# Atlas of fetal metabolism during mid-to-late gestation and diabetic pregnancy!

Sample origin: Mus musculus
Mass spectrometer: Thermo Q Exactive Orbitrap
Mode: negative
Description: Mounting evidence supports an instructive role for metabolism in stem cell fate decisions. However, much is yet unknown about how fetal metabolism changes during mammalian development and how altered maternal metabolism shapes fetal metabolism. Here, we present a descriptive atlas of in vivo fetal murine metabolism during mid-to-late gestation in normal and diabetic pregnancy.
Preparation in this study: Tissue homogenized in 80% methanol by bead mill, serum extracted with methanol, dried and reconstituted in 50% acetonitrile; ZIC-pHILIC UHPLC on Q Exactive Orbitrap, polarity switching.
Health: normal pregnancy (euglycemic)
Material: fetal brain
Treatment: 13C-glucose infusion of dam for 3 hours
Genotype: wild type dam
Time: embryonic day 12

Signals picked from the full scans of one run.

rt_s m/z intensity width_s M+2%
511 102.968 3.9e4 13 -
511 288.004 3.7e4 25 -
511 176.934 3.0e4 13 -
511 78.950 2.8e4 25 -
511 400.085 2.7e4 13 -
511 253.012 2.6e4 13 -
511 88.986 2.5e4 44 -
511 308.003 2.4e4 28 -
511 327.040 2.4e4 16 -
511 490.047 2.4e4 13 -
511 144.109 2.0e4 41 -
511 79.955 1.9e4 25 -
514 637.054 2.2e5 16 -
514 361.015 1.9e5 16 -
514 613.135 1.9e5 19 17
514 379.026 1.3e5 16 -
514 168.989 1.2e5 19 -
514 253.048 9.4e4 28 -
514 628.052 5.8e4 22 -
514 606.019 5.5e4 19 -
514 364.025 4.6e4 16 -
514 117.003 4.5e4 13 -
514 202.070 4.4e4 32 -
514 171.999 4.2e4 19 -
514 176.026 3.8e4 19 -
514 286.031 3.4e4 25 -
514 131.024 3.2e4 19 -
514 465.062 2.7e4 13 -
514 339.055 2.2e4 22 -
514 144.065 1.9e4 41 -
514 105.934 1.7e4 38 -
514 113.034 1.7e4 31 -
518 562.079 2.0e5 13 -
518 429.029 1.7e5 19 -
518 346.053 1.6e5 25 -
518 73.028 1.2e5 28 -
518 431.036 1.0e5 22 -
518 115.049 9.4e4 25 -
518 465.998 9.2e4 22 -
518 150.038 5.5e4 22 -
518 290.966 3.5e4 16 -
518 447.988 3.3e4 16 -
518 448.001 2.7e4 22 -
518 212.506 2.4e4 22 -
518 78.965 2.3e4 31 -
518 134.959 2.2e4 41 -
518 74.031 2.1e4 13 -
521 219.976 1.7e5 16 -
521 398.128 1.7e5 19 -
521 373.027 1.2e5 16 -
521 233.076 8.4e4 25 -
521 703.098 7.7e4 13 -
521 514.045 7.6e4 13 -
521 193.026 5.8e4 25 -
521 464.044 3.1e4 13 -
521 385.060 2.7e4 22 -
521 99.043 1.7e4 16 -
521 100.010 1.5e4 22 -
521 128.070 1.4e4 19 -
524 139.991 1.8e5 13 -
524 140.004 1.4e5 19 -
524 140.005 1.4e5 16 -
524 163.023 1.0e5 41 -
524 633.082 8.6e4 13 -
524 179.995 7.8e4 22 -
524 260.087 7.2e4 19 -
524 182.954 6.5e4 60 -
524 323.076 6.4e4 19 -
524 167.995 6.1e4 16 -
524 139.999 5.3e4 13 -
524 567.037 5.2e4 13 -
524 454.568 4.7e4 19 -
524 140.017 3.9e4 16 -
524 172.023 3.7e4 38 -
524 140.019 2.9e4 16 -
524 455.572 2.8e4 16 -
524 254.696 2.7e4 13 -
524 240.016 2.7e4 22 -
524 276.082 2.6e4 16 -
524 120.018 2.6e4 16 -
524 182.946 2.2e4 50 -
524 254.052 1.7e4 19 -
524 246.960 1.6e4 47 -
527 444.029 2.2e5 13 -
527 422.047 2.0e5 13 -
527 161.992 1.9e5 19 -
527 140.027 1.9e5 16 -
527 351.097 1.2e5 19 -
527 140.015 9.8e4 19 -
527 139.993 9.1e4 19 -
527 563.065 8.9e4 13 -
527 585.049 8.4e4 13 -
527 340.995 8.1e4 16 -
527 295.079 7.4e4 16 -
527 141.007 6.9e4 22 -
527 145.031 6.7e4 16 -
527 180.002 6.3e4 16 -
527 140.003 5.7e4 16 -
527 223.992 5.3e4 19 -
527 160.023 4.7e4 41 -
